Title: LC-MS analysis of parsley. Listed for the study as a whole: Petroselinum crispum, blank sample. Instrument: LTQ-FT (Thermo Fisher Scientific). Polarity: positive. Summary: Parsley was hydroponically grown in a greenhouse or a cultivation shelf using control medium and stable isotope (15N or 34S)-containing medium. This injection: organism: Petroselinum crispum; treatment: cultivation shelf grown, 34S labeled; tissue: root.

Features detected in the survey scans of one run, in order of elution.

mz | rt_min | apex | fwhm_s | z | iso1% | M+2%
739.2264 | 52.77 | 2.1e4 | 15 | 1 | 30 | -
934.0963 | 52.77 | 1.6e4 | 12 | - | - | -
329.1338 | 52.85 | 3.6e4 | 12 | - | - | -
207.1595 | 52.85 | 1.9e4 | 22 | 1 | 10 | -
776.3105 | 52.85 | 1.7e4 | 17 | 1 | 31 | -
486.2714 | 52.85 | 1.6e4 | 17 | 1 | 17 | -
485.2394 | 52.89 | 5.9e4 | 12 | 1 | 15 | -
1021.3229 | 52.93 | 7.0e4 | 12 | 1 | 34 | 6
726.2739 | 52.93 | 2.0e4 | 15 | 1 | 22 | -
349.6661 | 52.98 | 6.6e4 | 15 | 2 | 25 | -
346.1366 | 53.02 | 1.2e5 | 15 | 2 | 27 | -
345.1390 | 53.02 | 1.6e4 | 10 | - | - | -
653.2252 | 53.06 | 6.2e4 | 17 | 1 | 22 | 3
491.1567 | 53.06 | 1.9e4 | 15 | 1 | 18 | -
919.2693 | 53.10 | 7.6e4 | 15 | 1 | 36 | 7
584.2462 | 53.10 | 2.7e4 | 17 | 1 | 17 | -
453.1762 | 53.10 | 2.4e4 | 27 | 1 | 9 | 59
479.1561 | 53.22 | 6.4e4 | 17 | 1 | 14 | -
342.1605 | 53.22 | 1.6e4 | 12 | 2 | 27 | -
745.2369 | 53.26 | 4.8e4 | 12 | 1 | 26 | 5
448.1744 | 53.26 | 4.2e4 | 25 | 2 | 30 | -
483.2238 | 53.26 | 3.7e4 | 12 | 1 | 17 | -
845.2695 | 53.43 | 5.0e4 | 15 | 1 | 35 | 9
430.1736 | 53.43 | 2.1e4 | 7 | 1 | 15 | 75
875.3184 | 53.47 | 2.6e4 | 17 | 1 | 27 | -
605.1162 | 53.47 | 2.0e4 | 20 | 1 | 21 | -
990.4519 | 53.51 | 9.7e4 | 12 | 2 | 82 | -
795.4562 | 53.51 | 7.7e4 | 12 | 1 | 28 | 5
607.7582 | 53.51 | 5.4e4 | 17 | 2 | 55 | -
483.1362 | 53.51 | 4.9e4 | 12 | 1 | 9 | -
974.5377 | 53.51 | 4.5e4 | 12 | 1 | 41 | 10
958.0130 | 53.51 | 3.3e4 | 12 | 1 | 19 | -
339.0932 | 53.51 | 2.7e4 | 15 | 1 | 12 | -
615.3917 | 53.51 | 2.7e4 | 12 | 1 | 28 | -
1038.5392 | 53.55 | 7.6e4 | 12 | 2 | 127 | -
579.2583 | 53.55 | 4.4e4 | 17 | 2 | 58 | -
430.1739 | 53.55 | 3.9e4 | 12 | 2 | 31 | -
501.1331 | 53.55 | 3.6e4 | 17 | 1 | 19 | -
586.2614 | 53.63 | 4.6e4 | 15 | 1 | 23 | -
859.2841 | 53.67 | 3.0e4 | 12 | 1 | 31 | 11
690.2006 | 53.72 | 2.0e4 | 12 | 2 | 78 | -
475.1802 | 53.72 | 1.8e4 | 17 | 2 | 40 | -
367.0658 | 53.76 | 2.2e4 | 25 | 1 | 13 | -
709.3668 | 53.76 | 1.9e4 | 12 | 1 | 31 | -
776.3102 | 53.80 | 9.4e4 | 15 | 1 | 26 | 4
907.3429 | 53.80 | 1.7e4 | 20 | 1 | 29 | 8
454.1742 | 53.84 | 1.0e5 | 30 | 2 | 38 | -
745.2369 | 53.88 | 1.1e5 | 15 | 1 | 30 | 4
756.3316 | 53.88 | 1.7e4 | 13 | 1 | 23 | -
803.2577 | 53.97 | 2.0e4 | 15 | 1 | 42 | 8
439.6708 | 54.01 | 2.4e4 | 45 | - | - | -
665.1733 | 54.06 | 8.5e4 | 15 | 1 | 26 | 4
640.2723 | 54.06 | 2.2e4 | 13 | 1 | 17 | -
483.2240 | 54.06 | 1.8e4 | 15 | 1 | 20 | -
651.2878 | 54.10 | 3.9e4 | 15 | 1 | 20 | -
430.1637 | 54.10 | 2.8e4 | 15 | 2 | 27 | -
535.3146 | 54.10 | 2.1e4 | 13 | - | - | -
537.2826 | 54.10 | 2.0e4 | 13 | 1 | 16 | -
569.3086 | 54.14 | 4.8e4 | 15 | 1 | 16 | 3
678.3194 | 54.14 | 2.0e4 | 13 | 1 | 22 | -
349.6661 | 54.14 | 1.9e4 | 13 | - | - | -
675.3738 | 54.18 | 2.1e4 | 13 | 1 | 21 | -
845.2688 | 54.22 | 6.8e4 | 15 | 1 | 35 | 7
602.2928 | 54.22 | 5.2e4 | 13 | 1 | 15 | -
625.1577 | 54.22 | 2.0e4 | 13 | 1 | 27 | -
742.2688 | 54.27 | 5.5e4 | 20 | 1 | 24 | -
437.1633 | 54.27 | 3.2e4 | 20 | - | - | -
976.3172 | 54.27 | 1.9e4 | 25 | 1 | 34 | 10
599.2832 | 54.27 | 1.7e4 | 15 | 1 | 26 | -
742.2873 | 54.31 | 4.6e4 | 12 | 1 | 25 | -
338.1393 | 54.31 | 4.2e4 | 12 | 2 | 26 | -
802.3188 | 54.35 | 1.7e4 | 15 | 1 | 37 | -
552.2554 | 54.39 | 7.1e4 | 15 | 1 | 17 | 2
861.2850 | 54.43 | 2.4e4 | 14 | 1 | 26 | -
584.2462 | 54.47 | 6.7e4 | 14 | 1 | 15 | -
549.1777 | 54.47 | 3.0e4 | 14 | 1 | 19 | -
416.1189 | 54.51 | 1.0e5 | 18 | 1 | 13 | -
774.2969 | 54.55 | 2.8e4 | 28 | 1 | 33 | -
669.2222 | 54.58 | 7.8e4 | 13 | 1 | 26 | 3
431.6740 | 54.58 | 2.5e4 | 6 | 1 | 9 | -
595.2897 | 54.65 | 6.9e4 | 13 | 1 | 24 | -
568.2150 | 54.65 | 6.5e4 | 15 | 1 | 33 | 6
611.2846 | 54.69 | 2.6e4 | 16 | 1 | 29 | -
775.3282 | 54.73 | 5.6e4 | 11 | 1 | 26 | 6
857.3075 | 54.73 | 2.7e4 | 14 | 1 | 33 | 11
430.1743 | 54.73 | 2.3e4 | 18 | 2 | 36 | -
438.2501 | 54.77 | 3.4e4 | 12 | 1 | 15 | -
820.3115 | 54.81 | 7.1e4 | 32 | 1 | 25 | 5
400.1969 | 54.81 | 2.3e4 | 12 | 1 | 17 | -
1005.2723 | 54.85 | 9.8e4 | 15 | 1 | 48 | 7
416.1190 | 54.85 | 5.0e4 | 22 | - | - | -
726.2746 | 54.93 | 2.9e4 | 12 | 1 | 23 | -
584.2460 | 55.01 | 4.4e4 | 13 | 1 | 15 | -
570.2665 | 55.01 | 4.0e4 | 15 | 1 | 18 | -
716.2883 | 55.06 | 1.1e5 | 15 | 1 | 25 | 3
602.2568 | 55.06 | 2.4e4 | 13 | 1 | 17 | 9
611.2829 | 55.14 | 6.1e4 | 20 | 1 | 22 | 3
831.2375 | 55.14 | 4.7e4 | 13 | 1 | 26 | -
486.1974 | 55.14 | 3.3e4 | 15 | 1 | 14 | -
786.3424 | 55.14 | 1.6e4 | 13 | 1 | 22 | -
454.1744 | 55.18 | 5.0e4 | 18 | 1 | 4 | -
349.6661 | 55.23 | 2.9e4 | 10 | 2 | 26 | -
600.2771 | 55.36 | 1.7e4 | 13 | 1 | 17 | -
800.2842 | 55.40 | 1.8e4 | 23 | 1 | 21 | -
743.2993 | 55.44 | 5.4e4 | 13 | 1 | 20 | -
652.3086 | 55.44 | 3.5e4 | 13 | 1 | 19 | -
799.2117 | 55.44 | 2.7e4 | 13 | 1 | 28 | 9
569.3084 | 55.48 | 6.1e4 | 18 | 1 | 19 | 2
722.2416 | 55.48 | 3.2e4 | 16 | 1 | 21 | 4
387.6504 | 55.48 | 2.9e4 | 16 | - | - | -
626.2928 | 55.48 | 2.0e4 | 16 | 1 | 15 | -
775.2983 | 55.48 | 2.0e4 | 18 | 1 | 16 | -
584.2819 | 55.61 | 2.3e4 | 13 | 1 | 15 | -
403.3329 | 55.66 | 4.3e4 | 10 | 1 | 13 | -
345.1288 | 55.66 | 4.2e4 | 15 | 2 | 23 | -
761.2730 | 55.66 | 2.9e4 | 15 | 1 | 24 | -
586.2608 | 55.79 | 9.1e4 | 21 | 1 | 20 | 3
792.3050 | 55.83 | 8.8e4 | 31 | 1 | 27 | 3
439.3582 | 55.83 | 5.1e4 | 13 | 1 | 26 | -
1106.5807 | 55.83 | 2.6e4 | 13 | 1 | 46 | 13
800.3042 | 55.83 | 2.2e4 | 18 | 1 | 21 | -
927.4995 | 55.83 | 2.0e4 | 13 | 1 | 37 | 10
742.2684 | 55.87 | 6.9e4 | 18 | 1 | 23 | -
602.2564 | 55.96 | 4.0e4 | 18 | 1 | 15 | 3
511.2292 | 56.09 | 3.6e4 | 10 | 1 | 14 | -
802.3177 | 56.13 | 3.2e4 | 13 | 1 | 21 | -
581.2722 | 56.17 | 7.7e4 | 13 | 1 | 19 | 3
776.3100 | 56.17 | 7.1e4 | 23 | 1 | 27 | -
817.2584 | 56.17 | 2.3e4 | 13 | 1 | 28 | -
528.2557 | 56.17 | 1.7e4 | 13 | 1 | 18 | -
602.2927 | 56.22 | 2.4e4 | 13 | 1 | 17 | -
626.2565 | 56.22 | 1.8e4 | 13 | 1 | 25 | -
387.6507 | 56.26 | 1.8e4 | 18 | - | - | -
324.2079 | 56.30 | 1.9e4 | 494 | - | - | -
392.6479 | 56.39 | 8.7e4 | 15 | 2 | 31 | -
974.5377 | 56.39 | 7.2e4 | 13 | 1 | 37 | 7
795.4574 | 56.39 | 3.2e4 | 15 | 1 | 40 | 7
595.2888 | 56.43 | 6.0e4 | 15 | 1 | 25 | -
436.2346 | 56.43 | 3.7e4 | 23 | - | - | -
773.2692 | 56.56 | 3.7e4 | 13 | 1 | 28 | 5
563.2626 | 56.56 | 1.6e4 | 13 | 1 | 16 | -
421.2346 | 56.65 | 2.1e4 | 34 | - | - | -
742.2867 | 56.78 | 3.7e4 | 18 | 1 | 26 | -
401.1803 | 56.82 | 6.7e4 | 21 | 1 | 16 | -
726.3210 | 56.86 | 2.4e4 | 13 | 1 | 24 | -
436.0876 | 56.86 | 1.9e4 | 18 | 1 | 15 | -
584.2458 | 56.91 | 5.2e4 | 23 | 1 | 18 | -
776.3091 | 56.95 | 1.1e5 | 15 | 1 | 33 | 4
436.2342 | 56.95 | 3.8e4 | 23 | 1 | 16 | -
743.2718 | 56.95 | 3.6e4 | 13 | - | - | -
581.2721 | 57.03 | 5.8e4 | 31 | 1 | 22 | 3
549.1770 | 57.03 | 3.6e4 | 18 | 1 | 26 | 5
760.3149 | 57.16 | 2.2e4 | 16 | 1 | 22 | 6
592.3759 | 57.21 | 4.9e4 | 16 | 1 | 24 | 3
438.2496 | 57.21 | 3.6e4 | 13 | 1 | 14 | -
857.2536 | 57.25 | 1.7e4 | 15 | 1 | 25 | 8
652.3084 | 57.29 | 5.8e4 | 13 | 1 | 19 | -
885.2119 | 57.29 | 5.5e4 | 15 | 1 | 34 | 7
470.2764 | 57.29 | 3.7e4 | 13 | 1 | 14 | -
590.2931 | 57.34 | 4.2e4 | 13 | 1 | 18 | -
371.6374 | 57.34 | 3.0e4 | 13 | - | - | -
714.3217 | 57.38 | 2.4e4 | 15 | 1 | 21 | -
802.2649 | 57.42 | 9.0e4 | 14 | 1 | 40 | 8
650.2941 | 57.42 | 2.6e4 | 12 | 1 | 21 | -
784.2906 | 57.42 | 2.1e4 | 14 | 1 | 38 | -
568.2513 | 57.46 | 9.0e4 | 14 | 1 | 18 | -
391.6502 | 57.46 | 4.2e4 | 14 | 1 | 6 | 36
247.0970 | 57.62 | 3.9e4 | 20 | - | - | -
819.2740 | 57.66 | 3.2e4 | 15 | 1 | 26 | 6
334.2021 | 57.70 | 1.6e4 | 10 | 1 | 18 | -
305.1025 | 57.74 | 9.4e4 | 15 | 1 | 12 | -
563.2620 | 57.74 | 3.2e4 | 15 | 1 | 21 | -
832.3105 | 57.74 | 2.0e4 | 18 | 1 | 27 | 7
372.6689 | 57.79 | 4.6e4 | 13 | 2 | 24 | -
334.2021 | 57.79 | 2.8e4 | 8 | 1 | 10 | -
850.3213 | 57.79 | 2.1e4 | 20 | 1 | 25 | 6
762.2943 | 57.79 | 2.0e4 | 13 | 1 | 26 | -
371.6371 | 57.83 | 8.7e4 | 10 | 2 | 32 | -
740.2723 | 57.83 | 4.2e4 | 20 | 1 | 24 | -
453.1407 | 57.83 | 1.9e4 | 15 | 1 | 14 | -
335.1134 | 57.91 | 3.7e4 | 18 | 1 | 10 | -
487.1813 | 57.91 | 1.7e4 | 15 | 1 | 14 | -
801.3072 | 58.04 | 3.3e4 | 15 | - | - | -
624.2614 | 58.08 | 1.9e4 | 12 | 1 | 20 | 16
666.3246 | 58.12 | 6.2e4 | 23 | 1 | 24 | 3
586.2615 | 58.12 | 5.2e4 | 12 | 1 | 18 | 2
859.2691 | 58.16 | 8.8e4 | 15 | 1 | 31 | 5
566.2551 | 58.20 | 6.0e4 | 15 | 1 | 19 | 11
550.2407 | 58.20 | 1.8e4 | 15 | 1 | 22 | -
598.2618 | 58.24 | 6.8e4 | 13 | 1 | 21 | -
566.2360 | 58.24 | 2.8e4 | 15 | 1 | 17 | 73
570.2661 | 58.24 | 2.1e4 | 15 | 1 | 21 | -
774.2950 | 58.28 | 1.1e5 | 28 | 1 | 28 | -
561.2937 | 58.28 | 1.1e5 | 16 | 1 | 21 | 2
800.3035 | 58.33 | 1.2e5 | 18 | 1 | 31 | -
709.2938 | 58.38 | 5.8e4 | 16 | 1 | 25 | 3
392.6476 | 58.38 | 4.9e4 | 16 | - | - | -
472.1927 | 58.42 | 4.2e4 | 19 | 1 | 6 | -
684.2990 | 58.42 | 2.0e4 | 14 | - | - | -
608.2455 | 58.51 | 2.6e4 | 16 | 1 | 19 | -
626.2555 | 58.55 | 1.1e5 | 18 | 1 | 25 | 3
743.2711 | 58.55 | 2.8e4 | 21 | - | - | -
726.3199 | 58.60 | 7.4e4 | 16 | 1 | 25 | 5
582.2300 | 58.60 | 2.7e4 | 29 | 1 | 19 | -
368.2440 | 58.64 | 2.9e4 | 13 | 1 | 13 | -
600.2770 | 58.68 | 5.4e4 | 18 | 1 | 20 | -
616.2729 | 58.72 | 3.3e4 | 15 | - | - | -
882.3497 | 58.77 | 1.6e4 | 15 | 1 | 29 | 11
935.5184 | 58.81 | 4.2e4 | 10 | 1 | 38 | -
450.2502 | 58.81 | 3.6e4 | 13 | 1 | 19 | -
372.6691 | 58.89 | 4.1e4 | 15 | 1 | 5 | 9
554.2349 | 58.93 | 8.7e4 | 12 | 1 | 22 | 2
724.2781 | 58.93 | 2.1e4 | 12 | 1 | 26 | -
766.3363 | 58.97 | 6.7e4 | 12 | 1 | 22 | -
375.6635 | 58.97 | 6.4e4 | 12 | 2 | 28 | -
760.3159 | 58.97 | 2.0e4 | 12 | 1 | 25 | -
626.2567 | 59.06 | 7.0e4 | 14 | 1 | 18 | 3
616.2732 | 59.09 | 4.3e4 | 16 | 1 | 16 | -
438.2499 | 59.13 | 1.0e5 | 14 | 1 | 16 | -
598.2822 | 59.13 | 6.4e4 | 14 | 1 | 17 | 11
613.2998 | 59.17 | 3.7e4 | 24 | 1 | 22 | 3
650.2944 | 59.24 | 4.5e4 | 12 | 1 | 22 | -
744.2848 | 59.24 | 2.3e4 | 17 | 1 | 22 | -
618.2882 | 59.33 | 3.6e4 | 22 | 1 | 17 | -
586.2611 | 59.33 | 2.6e4 | 30 | 1 | 19 | -
686.3149 | 59.33 | 2.3e4 | 18 | 1 | 19 | -
832.3109 | 59.37 | 1.6e4 | 45 | 1 | 31 | -
726.3200 | 59.41 | 3.9e4 | 13 | 1 | 23 | 3
630.2873 | 59.41 | 2.6e4 | 13 | 1 | 20 | -
479.1927 | 59.41 | 1.7e4 | 15 | 1 | 18 | -
724.2569 | 59.46 | 6.4e4 | 16 | 1 | 24 | -
357.1341 | 59.46 | 1.7e4 | 16 | 1 | 12 | -
439.3581 | 59.50 | 1.6e4 | 13 | 1 | 20 | -
716.3356 | 59.54 | 5.3e4 | 18 | 1 | 25 | 3
324.2079 | 59.54 | 1.7e4 | 99 | - | - | -
569.2348 | 59.59 | 2.0e4 | 34 | 1 | 17 | -
784.3081 | 59.67 | 9.7e4 | 16 | 1 | 32 | -
616.2717 | 59.67 | 7.6e4 | 29 | 1 | 19 | 2
745.2776 | 59.72 | 5.8e4 | 15 | 1 | 22 | 3
800.2843 | 59.76 | 3.6e4 | 10 | 1 | 23 | -
401.3172 | 59.80 | 5.2e4 | 13 | 1 | 17 | -
582.2499 | 59.84 | 3.3e4 | 18 | 1 | 20 | 11
576.3815 | 59.89 | 4.2e4 | 13 | 1 | 26 | 4
800.3035 | 59.93 | 7.4e4 | 13 | 1 | 27 | -
565.2776 | 59.93 | 5.8e4 | 16 | 1 | 20 | -
407.2550 | 60.02 | 5.9e4 | 15 | 1 | 15 | -
398.2449 | 60.06 | 4.9e4 | 13 | 1 | 15 | -
834.3264 | 60.06 | 3.7e4 | 15 | 1 | 20 | 5
564.2395 | 60.06 | 2.1e4 | 13 | 1 | 15 | -
769.3162 | 60.06 | 1.6e4 | 15 | 1 | 25 | -
435.2503 | 60.10 | 2.5e4 | 18 | 1 | 14 | -
664.3091 | 60.15 | 5.8e4 | 15 | 1 | 26 | 3
608.2461 | 60.15 | 4.3e4 | 15 | 1 | 20 | 3
568.2697 | 60.23 | 5.1e4 | 13 | 1 | 19 | 12
690.3098 | 60.23 | 3.3e4 | 13 | 1 | 20 | 3
776.3095 | 60.28 | 8.8e4 | 16 | 1 | 27 | 3
728.2886 | 60.28 | 4.3e4 | 24 | 1 | 23 | 5
598.2617 | 60.28 | 3.5e4 | 44 | 1 | 21 | -
800.2843 | 60.36 | 4.6e4 | 24 | 1 | 24 | -
973.5038 | 60.36 | 4.4e4 | 13 | 1 | 40 | 9
1034.3326 | 60.45 | 3.8e4 | 11 | 1 | 28 | 7
583.2882 | 60.45 | 1.9e4 | 16 | - | - | -
832.3105 | 60.45 | 1.7e4 | 29 | 1 | 24 | -
774.2941 | 60.54 | 1.1e5 | 26 | 1 | 29 | 3
788.3298 | 60.54 | 4.2e4 | 13 | 1 | 28 | -
784.3093 | 60.54 | 1.6e4 | 13 | 1 | 27 | -
600.2767 | 60.63 | 6.7e4 | 16 | 1 | 20 | -
626.2761 | 60.63 | 3.1e4 | 13 | 1 | 19 | 13
690.3093 | 60.67 | 4.4e4 | 13 | 1 | 23 | 3
800.3027 | 60.76 | 6.3e4 | 13 | 1 | 29 | -
598.2610 | 60.76 | 5.5e4 | 31 | 1 | 19 | -
808.3358 | 60.76 | 4.2e4 | 23 | 1 | 26 | 5
834.3254 | 60.76 | 3.1e4 | 16 | 1 | 22 | 3
584.2810 | 60.80 | 1.1e5 | 16 | 1 | 23 | 3
566.2345 | 60.80 | 3.8e4 | 23 | - | - | -
604.2339 | 60.80 | 3.7e4 | 16 | 1 | 20 | -
512.2238 | 60.85 | 2.3e4 | 13 | 1 | 15 | -
580.2502 | 60.93 | 2.5e4 | 16 | 1 | 20 | -
552.2550 | 60.93 | 2.0e4 | 18 | 1 | 25 | -
660.2985 | 60.98 | 4.0e4 | 75 | - | - | -
324.2079 | 61.02 | 1.7e4 | 78 | - | - | -
800.2842 | 61.06 | 2.6e4 | 44 | 1 | 24 | -
582.2496 | 61.06 | 1.9e4 | 16 | 1 | 19 | -
564.2194 | 61.15 | 2.6e4 | 16 | 1 | 19 | -
439.3583 | 61.15 | 2.0e4 | 13 | 1 | 22 | -
745.2779 | 61.24 | 5.2e4 | 21 | 1 | 24 | 4
727.2873 | 61.24 | 1.8e4 | 13 | 1 | 53 | -
742.2682 | 61.37 | 2.3e4 | 15 | - | - | -
600.2772 | 61.37 | 2.3e4 | 18 | 1 | 25 | -
638.2762 | 61.41 | 5.2e4 | 13 | 1 | 23 | -
759.3313 | 61.41 | 2.7e4 | 15 | 1 | 20 | 7
699.3038 | 61.41 | 2.1e4 | 18 | 1 | 27 | -
439.2452 | 61.41 | 2.1e4 | 15 | 1 | 12 | -
786.3042 | 61.50 | 5.0e4 | 15 | 1 | 27 | 4
596.2459 | 61.50 | 2.6e4 | 18 | 1 | 19 | -
470.2024 | 61.54 | 3.3e4 | 18 | 1 | 12 | -
280.2276 | 61.63 | 1.0e5 | 15 | 1 | 14 | -
626.2769 | 61.67 | 5.3e4 | 15 | 1 | 20 | 11
550.2427 | 61.79 | 2.6e4 | 9 | - | - | -
421.2728 | 61.82 | 7.0e4 | 13 | 1 | 15 | -
405.2412 | 61.82 | 1.8e4 | 15 | - | - | -
564.2356 | 61.85 | 2.9e4 | 12 | 1 | 45 | -
572.3183 | 61.85 | 2.8e4 | 12 | - | - | -
142.1279 | 61.89 | 1.2e5 | 14 | - | - | -
284.3795 | 61.89 | 9.5e4 | 12 | 2 | 48 | -
113.5726 | 61.89 | 9.5e4 | 6 | - | - | -
564.2671 | 61.89 | 8.2e4 | 12 | 1 | 27 | -
113.5723 | 61.89 | 5.4e4 | 6 | - | - | -
209.8251 | 61.89 | 4.8e4 | 8 | - | - | -
439.9120 | 61.89 | 4.8e4 | 8 | - | - | -
440.5140 | 61.89 | 4.7e4 | 8 | - | - | -
209.9619 | 61.89 | 4.5e4 | 8 | - | - | -
806.3256 | 61.89 | 2.4e4 | 8 | - | - | -
581.5235 | 61.89 | 2.0e4 | 6 | - | - | -
552.4484 | 61.89 | 2.0e4 | 6 | - | - | -
526.1426 | 61.89 | 1.8e4 | 24 | - | - | -
113.7328 | 61.92 | 8.8e4 | 13 | - | - | -
142.0019 | 61.92 | 7.9e4 | 11 | - | - | -
564.2221 | 61.92 | 7.2e4 | 22 | - | - | -
572.3325 | 61.92 | 6.7e4 | 22 | - | - | -
576.5252 | 61.92 | 6.1e4 | 18 | - | - | -
564.1920 | 61.92 | 5.7e4 | 14 | - | - | -
572.3634 | 61.92 | 5.7e4 | 16 | 1 | 36 | -
560.2238 | 61.92 | 5.5e4 | 18 | - | - | -
560.2399 | 61.92 | 5.4e4 | 18 | - | - | -
113.8130 | 61.92 | 5.2e4 | 13 | - | - | -
576.4892 | 61.92 | 5.2e4 | 16 | - | - | -
576.5056 | 61.92 | 5.1e4 | 14 | - | - | -
142.2530 | 61.92 | 4.9e4 | 13 | - | - | -
570.6522 | 61.92 | 4.1e4 | 16 | - | - | -
568.3117 | 61.92 | 4.0e4 | 16 | 1 | 31 | -
284.8814 | 61.92 | 4.0e4 | 13 | - | - | -
565.8649 | 61.92 | 3.5e4 | 16 | - | - | -
568.3235 | 61.92 | 3.4e4 | 16 | 1 | 38 | -
564.2773 | 61.92 | 3.0e4 | 20 | - | - | -
962.2381 | 61.92 | 2.7e4 | 18 | - | - | -
561.1939 | 61.92 | 2.6e4 | 14 | - | - | -
562.0704 | 61.92 | 2.5e4 | 16 | - | - | -
562.9500 | 61.92 | 2.5e4 | 18 | 3 | 147 | -
516.9716 | 61.92 | 2.4e4 | 16 | - | - | -
750.2004 | 61.92 | 2.3e4 | 18 | - | - | -
1120.6016 | 61.92 | 2.2e4 | 16 | - | - | -
843.0917 | 61.92 | 2.2e4 | 18 | - | - | -
747.0844 | 61.92 | 2.1e4 | 18 | - | - | -
1124.1032 | 61.92 | 2.0e4 | 16 | - | - | -
568.3571 | 61.92 | 2.0e4 | 18 | - | - | -
576.4712 | 61.92 | 1.9e4 | 20 | - | - | -
142.2525 | 61.92 | 1.9e4 | 13 | - | - | -
284.3738 | 61.92 | 1.9e4 | 13 | - | - | -
142.1896 | 61.92 | 1.7e4 | 13 | - | - | -
748.6391 | 61.92 | 1.7e4 | 18 | - | - | -
1127.6259 | 61.92 | 1.7e4 | 16 | - | - | -
576.3849 | 61.92 | 1.6e4 | 18 | - | - | -
1135.4505 | 61.92 | 1.6e4 | 18 | 1 | 105 | -
673.2179 | 61.92 | 1.6e4 | 18 | - | - | -
563.8324 | 61.92 | 1.6e4 | 16 | - | - | -
142.1912 | 61.95 | 1.2e5 | 13 | - | - | -
189.5312 | 61.95 | 1.1e5 | 13 | 3 | 52 | -
113.7729 | 61.95 | 1.1e5 | 11 | - | - | -
142.1902 | 61.95 | 1.1e5 | 13 | - | - | -
564.2711 | 61.95 | 1.1e5 | 13 | 1 | 21 | 33
227.2658 | 61.95 | 1.0e5 | 11 | - | - | -
283.8823 | 61.95 | 9.0e4 | 13 | 1 | 33 | -
142.0029 | 61.95 | 8.8e4 | 13 | - | - | -
142.1294 | 61.95 | 8.3e4 | 9 | - | - | -
566.2404 | 61.95 | 7.9e4 | 16 | - | - | -
126.3186 | 61.95 | 7.5e4 | 11 | - | - | -
162.4619 | 61.95 | 7.4e4 | 13 | - | - | -
188.9761 | 61.95 | 7.3e4 | 13 | 3 | 28 | -
550.2451 | 61.95 | 7.3e4 | 14 | 1 | 22 | -
227.1055 | 61.95 | 7.2e4 | 13 | - | - | -
378.4966 | 61.95 | 7.0e4 | 11 | - | - | -
113.8135 | 61.95 | 6.8e4 | 11 | - | - | -
560.2068 | 61.95 | 6.0e4 | 15 | - | - | -
227.5873 | 61.95 | 5.9e4 | 8 | - | - | -
142.1921 | 61.95 | 5.9e4 | 13 | - | - | -
560.2328 | 61.95 | 5.7e4 | 14 | - | - | -
573.3034 | 61.95 | 5.4e4 | 13 | - | - | -
576.4964 | 61.95 | 5.3e4 | 12 | - | - | -
162.5439 | 61.95 | 5.3e4 | 9 | - | - | -
126.3681 | 61.95 | 5.2e4 | 14 | - | - | -
142.2540 | 61.95 | 5.1e4 | 13 | - | - | -
113.6934 | 61.95 | 5.0e4 | 11 | - | - | -
1127.5520 | 61.95 | 4.9e4 | 13 | - | - | -
1143.5788 | 61.95 | 4.8e4 | 13 | 1 | 62 | -
126.3309 | 61.95 | 4.7e4 | 8 | - | - | -
162.4416 | 61.95 | 4.6e4 | 12 | - | - | -
572.2894 | 61.95 | 4.4e4 | 14 | - | - | -
560.2171 | 61.95 | 4.4e4 | 14 | - | - | -
283.3802 | 61.95 | 4.3e4 | 13 | - | - | -
103.3618 | 61.95 | 4.3e4 | 12 | - | - | -
378.3862 | 61.95 | 4.2e4 | 12 | 3 | 64 | -
113.6515 | 61.95 | 4.1e4 | 13 | - | - | -
113.6916 | 61.95 | 4.1e4 | 13 | - | - | -
563.2805 | 61.95 | 4.0e4 | 13 | - | - | -
162.2981 | 61.95 | 3.9e4 | 12 | - | - | -
126.2194 | 61.95 | 3.9e4 | 11 | - | - | -
189.5355 | 61.95 | 3.8e4 | 11 | - | - | -
569.2789 | 61.95 | 3.6e4 | 16 | - | - | -
573.2964 | 61.95 | 3.5e4 | 13 | - | - | -
